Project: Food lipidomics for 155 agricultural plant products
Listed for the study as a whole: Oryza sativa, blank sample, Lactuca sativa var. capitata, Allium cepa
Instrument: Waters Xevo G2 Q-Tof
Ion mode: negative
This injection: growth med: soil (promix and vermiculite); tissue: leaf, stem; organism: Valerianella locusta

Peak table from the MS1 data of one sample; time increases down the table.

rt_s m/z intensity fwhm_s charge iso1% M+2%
410 139.009 2.0e2 4 - - -
411 952.536 1.9e2 3 - - -
411 174.958 1.8e2 1 - - -
411 481.489 4.7e2 2 - - -
411 840.588 3.4e2 1 - - -
411 915.720 3.1e2 2 - - -
411 1441.908 2.7e2 4 - - -
411 763.599 5.4e2 4 - - -
411 1448.971 2.2e2 4 - - -
411 1444.930 8.8e2 3 - - -
411 1467.946 2.7e2 3 - - -
412 101.932 3.5e2 3 - - -
412 694.451 2.6e2 3 - - -
412 764.606 5.6e2 2 - - -
412 1441.927 3.4e2 5 - - -
413 322.714 2.2e2 3 - - -
413 714.635 2.2e2 3 - - -
414 508.518 5.8e2 5 - - -
414 756.663 2.8e2 4 1 51 -
414 110.043 2.0e2 4 - - -
414 201.955 2.0e2 3 - - -
414 182.841 1.8e2 2 - - -
414 1447.957 7.7e2 8 - - -
414 1543.918 1.9e2 2 - - -
415 162.840 3.8e2 5 - - -
415 668.645 2.2e2 4 - - -
415 219.844 5.1e2 8 - - -
415 521.534 3.6e2 3 - - -
415 767.684 3.6e2 2 - - -
415 320.722 3.0e2 3 - - -
415 485.290 3.0e2 4 - - -
415 766.694 6.8e2 4 - - -
415 1109.836 7.4e2 4 1 56 -
415 1419.928 2.9e2 3 - - -
416 697.466 5.8e2 3 - - -
416 672.467 4.2e2 6 - - -
416 199.801 3.9e2 2 - - -
416 914.701 2.1e2 2 - - -
416 1442.901 3.2e2 2 - - -
416 1448.944 2.4e2 3 - - -
